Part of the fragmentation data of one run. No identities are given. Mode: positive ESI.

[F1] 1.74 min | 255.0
strong (>30%): 252.9 236.9 234.9 223.4 219.9 216.9 200.9 198.9 167.9
medium (5-30%): 239.9 231.4 230.9 221.9 212.9 209.7 209.4 207.0 206.4 202.9 191.9 186.4 183.9 178.4 176.9 175.4 168.9 165.9 118.0

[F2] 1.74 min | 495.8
strong (>30%): 467.7 462.8 438.8 434.4 426.2 419.2 418.7 417.9 414.8 411.9 410.2 404.1 399.3 397.9 396.9 388.9 388.8 386.1 371.3 364.9 358.9 342.4 333.4 320.4 310.9 252.1 155.1 127.1

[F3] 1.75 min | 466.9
strong (>30%): 459.7 436.8 432.3 425.9 406.9 390.9 388.9 378.6 375.8 370.9 359.9 356.8 353.9 352.9 349.9 334.9 330.4 330.2 327.5 322.6 322.4 321.9 302.4 286.0 271.9 262.9 235.1 130.0

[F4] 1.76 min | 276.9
strong (>30%): 259.9 240.9 236.9 235.0 230.9 221.9 216.9 213.9 212.9 210.9 208.4 200.9 194.9 192.4 183.9 181.0 180.9 179.0 177.9 176.9 166.9 156.4 153.0 140.9 139.6 134.9 103.1 98.0

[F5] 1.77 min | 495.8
strong (>30%): 467.8 448.0 423.9 419.2 418.7 399.8 395.2 370.2 368.4 355.4 352.8 155.1 127.1
medium (5-30%): 475.2 472.8 459.8 446.0 441.1 431.5 428.8 423.8 419.5 411.8 411.3 406.8 360.9 354.7 320.9

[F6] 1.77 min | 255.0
strong (>30%): 255.0 253.0 239.9 236.9 234.9 233.9 232.0 230.9 218.9 216.9 205.9 202.2 200.9 198.9 183.9 146.9 98.0
medium (5-30%): 235.9 232.9 213.9 203.9 199.9 182.9 175.0 159.0 152.9 134.9 100.0

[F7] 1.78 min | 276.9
strong (>30%): 264.1 262.9 248.9 237.9 234.9 230.9 229.9 221.9 220.9 218.4 212.9 212.4 201.9 194.9 189.0 185.9 180.9 177.9 171.0 164.9 162.9 156.9 153.0 143.0 134.9 133.1 129.1 116.9

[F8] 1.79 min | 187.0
strong (>30%): 187.0 184.0 180.1 169.0 163.9 162.0 159.0 154.0 153.0 146.4 143.0 136.0 135.5 134.5 134.0 133.4 126.0 123.0 123.0 116.9 116.5 111.0 109.0 107.5 105.9 99.0 98.0 90.0

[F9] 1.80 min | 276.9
strong (>30%): 260.0 230.9 213.9 199.0 194.9 153.0 134.9
medium (5-30%): 270.1 260.9 235.9 235.0 231.0 225.1 221.4 221.4 217.4 216.9 212.9 203.9 200.0 197.9 196.9 195.9 189.0 183.9 180.9 145.0 116.9

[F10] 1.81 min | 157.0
strong (>30%): 153.0 144.0 143.5 143.0 134.9 134.0 125.0 120.9 116.9 107.0 98.5 98.0 89.0
medium (5-30%): 155.0 148.0 146.2 143.2 143.0 139.0 137.3 137.0 136.9 117.0 116.0 112.0 108.0 107.5 96.0

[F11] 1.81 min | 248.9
strong (>30%): 241.9 233.0 230.9 224.0 218.9 214.9 210.9 208.9 203.9 201.0 200.9 191.9 191.9 173.9 171.9 171.0 168.9 164.0 162.9 159.0 158.9 157.1 147.4 144.9 136.0 134.9 129.0 99.0

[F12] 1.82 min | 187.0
strong (>30%): 187.0 177.0 175.0 173.0 168.9 159.0 157.0 156.5 156.0 153.0 144.0 143.0 141.0 140.0 138.9 134.9 134.5 134.1 134.0 130.0 128.9 127.0 125.0 122.9 107.0 99.0 98.0 95.1

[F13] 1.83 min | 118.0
strong (>30%): 118.1 117.9 116.5 115.0 98.0 91.4
medium (5-30%): 116.0

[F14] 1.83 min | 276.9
strong (>30%): 235.0 230.9 199.0 171.0 134.9
medium (5-30%): 267.0 262.4 262.0 260.9 253.9 243.6 243.4 241.9 236.9 231.9 217.0 212.9 209.9 206.9 197.9 192.9 190.4 186.9 162.9 162.0 160.9 116.9 102.0

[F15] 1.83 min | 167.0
strong (>30%): 165.0 157.0 153.0 144.0 143.0 136.0 134.0 120.9 116.0 108.0 90.5

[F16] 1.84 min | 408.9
strong (>30%): 406.9 388.9 370.9 368.9 360.7 357.8 356.9 351.9 350.4 348.8 339.3 337.9 334.9 333.9 333.4 331.9 330.1 323.4 320.9 320.4 319.9 309.9 276.1 262.9 251.9 177.2 147.1 126.1

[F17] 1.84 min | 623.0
strong (>30%): 623.0 490.9
medium (5-30%): 604.8 557.7 557.2 551.4 551.3 537.5 535.8 527.9 522.4 516.5 510.2 505.2 502.8 491.8 487.2 482.3 465.3 463.8 447.9 438.9 434.4 428.9 413.3 338.9 337.3 137.0

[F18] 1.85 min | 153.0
strong (>30%): 153.0 135.1 134.9 118.9
medium (5-30%): 136.9 136.1 134.9 125.0 124.0 121.9 117.9 117.1 116.9 107.0 100.9

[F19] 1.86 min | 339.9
strong (>30%): 332.9 305.9 302.9 299.9 298.4 290.9 288.9 282.9 282.4 278.9 274.9 272.9 272.3 269.9 267.9 262.8 260.9 260.9 256.9 254.9 251.9 246.9 236.9 226.9 203.9 199.1 150.1 143.0

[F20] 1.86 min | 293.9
strong (>30%): 271.4 270.8 270.4 269.9 260.9 257.9 252.9 244.4 238.4 234.4 233.9 230.9 228.4 228.4 226.9 222.9 217.9 217.4 212.9 210.9 206.9 206.9 190.9 184.9 183.9 134.9 134.0 117.0

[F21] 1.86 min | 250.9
strong (>30%): 234.9 231.0 216.9 210.9 203.0 194.9
medium (5-30%): 231.9 230.9 222.0 214.9 202.9 202.4 200.9 199.0 197.9 196.9 191.9 183.9 180.0 173.1 171.0 170.1 163.0 158.9 153.0 137.5 136.9 118.0

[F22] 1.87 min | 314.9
strong (>30%): 314.9 312.9 295.9 294.9 293.4 282.9 278.9 274.9 273.9 273.4 269.9 268.9 267.4 261.9 259.9 258.9 255.9 252.4 234.0 233.9 232.9 226.9 175.9 174.9 158.9 149.1 130.1 119.0

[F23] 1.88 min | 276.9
strong (>30%): 254.1 253.0 252.1 230.9 221.9 213.9 212.9 212.4 203.9 203.5 194.9 185.0 182.9 167.9 161.0 153.0 134.9 102.0
medium (5-30%): 261.9 243.9 223.4 201.4 192.9 185.9 183.9 153.1 124.9 117.1

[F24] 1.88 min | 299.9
strong (>30%): 292.1 291.9 291.4 283.9 282.9 277.0 272.9 267.9 267.7 266.9 261.9 261.1 257.9 254.9 250.9 244.4 242.4 239.1 233.9 229.5 228.9 221.9 215.9 180.9 175.1 171.0 105.1 99.1

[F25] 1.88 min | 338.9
strong (>30%): 338.9 325.0 323.9 310.7 308.9 300.9 295.9 295.2 290.9 283.9 282.9 280.4 276.7 275.9 274.9 273.9 272.9 271.9 263.2 260.9 244.1 242.9 234.9 229.1 228.9 217.1 214.9 214.1

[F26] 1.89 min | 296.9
strong (>30%): 296.9 288.9 280.9 278.9 271.9 270.4 268.9 262.9 260.9 260.9 254.9 251.9 248.9 242.9 241.9 241.9 234.9 228.9 223.9 219.9 204.9 197.4 197.0 192.9 185.9 178.1 169.9 158.9

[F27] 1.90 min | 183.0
strong (>30%): 155.0 155.0 153.0 148.9 143.0 125.0 121.0 117.0 116.9 116.0 107.0 98.0 96.0 89.0
medium (5-30%): 183.0 164.0 139.0 137.1 136.9 135.0 134.9 134.5 134.0 123.0 108.0 100.9 97.0 97.0

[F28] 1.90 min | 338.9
strong (>30%): 336.9 330.8 328.4 309.4 303.9 297.9 295.2 292.9 291.9 290.9 280.9 278.9 270.9 269.9 264.9 262.9 260.9 258.9 251.0 243.4 234.1 233.9 230.9 215.9 205.9 203.9 186.0 185.1

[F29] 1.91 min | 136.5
strong (>30%): 135.0 134.9 134.5 134.0 134.0 121.9 121.1 120.9 118.5 118.0 117.0 116.9 116.5 116.0 112.0 111.0 107.0 98.0 98.0 91.1 89.0
medium (5-30%): 125.0 119.0 118.9 117.8 117.1 117.1 101.9

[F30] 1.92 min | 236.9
strong (>30%): 237.0 234.9 218.9 218.9 212.9 205.9 203.9 200.9 199.9 198.9 196.9 191.9 183.9 173.9 169.0 168.9 165.9 160.9 157.9 154.9 151.9 116.1 112.0 101.9 99.0 98.2 98.0 98.0

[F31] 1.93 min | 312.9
strong (>30%): 306.4 296.9 294.9 293.9 291.9 289.9 281.9 276.9 270.9 269.9 263.1 261.9 261.9 260.9 255.9 254.9 252.9 252.4 243.9 241.9 238.9 236.9 227.9 215.4 191.9 178.0 168.4 134.9

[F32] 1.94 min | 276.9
strong (>30%): 269.0 267.9 260.0 252.9 249.9 242.9 238.9 238.4 217.9 214.4 212.9 207.9 204.9 203.9 200.0 199.0 195.4 194.9 192.9 186.4 181.0 162.9 159.1 156.0 153.0 134.9 116.9 102.0

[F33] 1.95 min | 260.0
strong (>30%): 250.4 247.4 238.9 236.9 234.9 233.9 231.5 223.9 218.9 214.9 213.9 209.4 200.9 199.9 198.9 185.0 180.9 175.0 173.0 164.0 143.0 135.0 134.0 125.9 125.0 122.9 116.0 107.0

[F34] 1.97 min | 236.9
strong (>30%): 236.9 234.9 218.9 216.9 212.9 205.4 204.9 202.7 200.9 198.9 196.4 186.9 185.9 184.9 178.9 171.0 167.9 165.9 160.9 157.4 142.1 134.9 107.1 102.0 66.1
medium (5-30%): 183.0 180.9 167.1

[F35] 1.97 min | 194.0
strong (>30%): 191.9 173.9 173.0 169.9 162.5 159.0 153.0 141.0 141.0 140.9 139.0 134.9 122.9 119.0 117.0 116.9 102.0 97.4
medium (5-30%): 182.9 180.4 175.0 163.2 149.3

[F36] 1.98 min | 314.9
strong (>30%): 299.3 298.5 296.9 295.9 294.9 286.9 278.9 276.9 269.9 263.9 263.9 262.9 261.4 260.9 258.9 255.9 254.1 252.4 251.9 249.9 242.4 240.0 233.9 209.9 206.9 190.9 155.1 111.1

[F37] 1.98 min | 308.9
strong (>30%): 299.9 298.1 294.1 293.9 291.4 290.9 281.9 276.9 272.9 271.9 269.9 268.9 260.9 258.9 257.5 247.4 242.9 238.0 237.9 235.1 231.9 230.4 228.0 222.9 210.6 208.9 165.0 101.0

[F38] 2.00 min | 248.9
strong (>30%): 221.9 214.9 213.0 212.9 210.0 203.9 201.4 201.0 201.0 196.9 194.9 192.5 191.9 182.9 174.4 173.9 167.9 165.4 164.5 162.9 156.9 155.9 155.0 134.9 130.1 117.5 116.9 112.9

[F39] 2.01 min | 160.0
strong (>30%): 156.9 155.0 153.0 151.0 144.0 135.0 134.9 134.0 127.0 122.9 117.0 116.9 116.0 103.5 102.0
medium (5-30%): 147.0 139.9 137.0 135.6 135.1 105.0 103.1

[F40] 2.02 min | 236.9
strong (>30%): 236.9 215.0 206.0 200.9 198.9 196.9 183.0 182.9 177.4 170.9 164.9 162.9 155.9 153.0 97.0
medium (5-30%): 220.9 220.9 213.4 192.4 177.9 176.9 171.0 168.9 166.1 156.4 136.9 113.0 104.0

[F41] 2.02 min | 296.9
strong (>30%): 296.9 289.9 278.9 276.4 272.4 270.9 267.9 264.9 262.4 258.4 252.4 251.5 245.0 240.9 240.9 230.9 228.4 214.9 214.1 212.9 211.1 188.4 183.4 180.0 153.0 134.9 118.9 107.1

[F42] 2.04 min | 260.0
strong (>30%): 240.9 237.9 236.9 233.0 220.9 216.9 200.9 199.9 198.9 190.4 181.9 143.0 134.9 134.0 116.0 89.0
medium (5-30%): 256.9 255.0 246.9 234.3 196.9 182.9 175.0 154.9 134.5 131.0 117.0 116.5

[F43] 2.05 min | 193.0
strong (>30%): 192.9 186.9 177.0 169.0 168.9 159.0 157.0 139.0 134.9 128.0 123.0 121.1 116.9 99.0
medium (5-30%): 152.1 141.0 132.9 111.0
weak (<5%): 156.5 79.8

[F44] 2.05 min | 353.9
strong (>30%): 331.2 330.9 323.2 319.9 314.9 312.9 296.9 294.9 292.9 284.8 282.9 281.9 276.4 269.9 266.9 261.9 256.9 250.6 240.9 237.7 237.1 236.9 230.9 218.9 216.9 216.6 198.9 196.9

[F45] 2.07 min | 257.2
strong (>30%): 253.0 238.9 236.9 235.9 234.9 230.9 228.9 224.9 218.9 217.9 217.4 216.9 212.9 200.9 200.0 199.4 198.9 198.9 196.9 194.9 186.1 165.9 164.0 152.0 146.0 130.9 129.1 125.0

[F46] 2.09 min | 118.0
strong (>30%): 117.9 115.9
medium (5-30%): 52.1

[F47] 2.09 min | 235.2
strong (>30%): 234.9 218.9 216.9 198.9 195.9 191.9 183.1 176.9 135.0 129.0 100.0
medium (5-30%): 215.1 213.4 206.9 206.0 205.4 200.9 186.9 183.9 176.9 176.0 175.0 173.9 171.0 168.9 138.0 128.6 101.0

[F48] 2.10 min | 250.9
strong (>30%): 234.9 224.9 217.9 216.9 215.4 212.9 210.0 208.9 208.4 200.9 199.9 199.0 198.9 196.9 194.9 193.9 192.9 176.9 172.9 165.4 164.0 160.9 153.0 138.0 136.9 122.1 118.0 100.0

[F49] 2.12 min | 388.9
strong (>30%): 368.9 354.9 352.9 334.9 332.9 329.9 327.9 320.9 318.0 313.2 306.9 305.8 304.9 301.0 300.9 299.9 294.9 293.4 282.9 259.9 243.9 223.9 217.9 212.9 202.1 185.9 153.0 134.9

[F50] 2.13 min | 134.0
strong (>30%): 134.0 125.0 116.9 107.0 98.0 89.0
medium (5-30%): 129.0 127.9 125.5 120.9 117.0 116.9 116.5 116.0 111.0 108.0 107.5 98.5 98.0 89.5

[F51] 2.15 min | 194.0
strong (>30%): 178.9 176.9 175.0 152.9 141.0 137.0 135.9 134.9 123.0 117.9 116.9
medium (5-30%): 177.0 175.9 171.0 159.1 159.0 157.0 151.9 146.0 142.0 136.1 136.0 135.6 135.5 134.0 124.5 122.9 119.0

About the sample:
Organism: Homo sapiens
Acquired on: maXis
Preparation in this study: Mucus samples analysed by UPLC-MS/MS on a maXis QTOF instrument.
Material: lung mucus (sputum)
Data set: CF sinusitis samples
Tags: cystic fibrosis, sinusitis, sputum
Accession: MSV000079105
